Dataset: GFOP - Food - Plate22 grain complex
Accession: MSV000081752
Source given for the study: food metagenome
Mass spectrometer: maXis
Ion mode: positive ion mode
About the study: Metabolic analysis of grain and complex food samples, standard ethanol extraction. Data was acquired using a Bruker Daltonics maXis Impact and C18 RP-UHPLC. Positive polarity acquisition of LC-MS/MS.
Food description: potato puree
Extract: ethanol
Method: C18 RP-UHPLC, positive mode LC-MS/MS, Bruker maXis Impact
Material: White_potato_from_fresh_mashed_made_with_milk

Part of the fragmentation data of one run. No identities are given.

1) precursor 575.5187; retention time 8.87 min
strong (>30%): 575.5170
medium (5-30%): 263.2429 95.0865 239.2440 137.1370 109.1028 123.1206 175.1553 121.1031 151.1516 83.0873 119.0882
weak (<5%): 97.1039 149.1360

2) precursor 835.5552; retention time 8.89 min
strong (>30%): 575.5184 833.5818 576.5219
medium (5-30%): 577.5316 239.2432 263.2431
weak (<5%): 313.2829 578.5332

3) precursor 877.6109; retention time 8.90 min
strong (>30%): 877.6104
medium (5-30%): 874.5813 286.9963 601.5317 283.0252 309.2888 873.5808 310.2905
weak (<5%): 875.5836 602.5376 577.5319 603.5439 806.5914 575.5230 875.5143 875.6571 305.0085 623.5172 578.5389 354.3140 576.5178 288.0034 268.9888 311.2842

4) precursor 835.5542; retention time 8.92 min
strong (>30%): 575.5179 576.5209
medium (5-30%): 833.5797 577.5283
weak (<5%): 263.2422 239.2418 313.2827 578.5320

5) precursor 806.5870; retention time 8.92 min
strong (>30%): 806.5867 146.9843 623.5161 747.5118 624.5198
medium (5-30%): 748.5162 601.5341 602.5387 749.5200 309.2857 184.0773 86.0987 625.5242
weak (<5%): 603.5407 467.2682 465.2503 526.3364 147.9912

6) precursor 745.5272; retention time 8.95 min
strong (>30%): 745.5276 603.5497 184.0780
medium (5-30%): 604.5552 601.5344 308.3028
weak (<5%): 149.0015 265.2574 602.5410 605.5557 623.5133 339.2982 310.2896 575.5204 742.5586 309.2842 743.5508 185.0793 742.4972 121.1044 149.1374 266.2642

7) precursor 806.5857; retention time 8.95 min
strong (>30%): 806.5873 146.9852 623.5163 747.5129 601.5359 748.5160
medium (5-30%): 624.5181 602.5380 184.0774 749.5184 86.0991 625.5212 467.2654
weak (<5%): 309.2880 265.2591 164.9969 745.4998 263.2479 465.2473

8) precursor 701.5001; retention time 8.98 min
strong (>30%): 701.4985 575.5172
medium (5-30%): 603.5477 600.5215 576.5209 601.5280 184.0764 604.5591 577.5280 109.1039 95.0883
weak (<5%): 337.2791 602.5318 263.2398 309.2844 310.2919 313.2812 339.3015 98.9860 175.1530 183.0498 149.1344 137.1328 561.5008 338.2892

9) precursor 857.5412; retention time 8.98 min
strong (>30%): 283.0250 601.5345
medium (5-30%): 857.5363 575.5165 602.5365 576.5211 603.5505 284.0293
weak (<5%): 597.4998 577.5294 263.2422

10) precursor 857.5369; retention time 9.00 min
strong (>30%): 283.0255 601.5350
medium (5-30%): 857.5375 575.5180 602.5378 576.5193 284.0286 603.5461 577.5311
weak (<5%): 597.5022 265.2599 263.2440

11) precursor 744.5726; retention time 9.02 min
strong (>30%): 603.5496 184.0772 604.5522
medium (5-30%): 601.5328 308.3024 339.2993 265.2602 605.5552 600.5190 602.5401 148.9996 623.5163 185.0799
weak (<5%): 135.1213 247.2435 309.3076 573.5046 742.5656 263.2422 575.5184 599.5303

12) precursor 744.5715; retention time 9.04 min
strong (>30%): 603.5516 184.0776 604.5541
medium (5-30%): 601.5352 308.3031 602.5314 265.2589 600.5241 149.0023 339.2968 623.5144 605.5503
weak (<5%): 575.5208 135.1204 306.2855 340.3053 81.0716 247.2485 95.0874 185.0834 123.1180
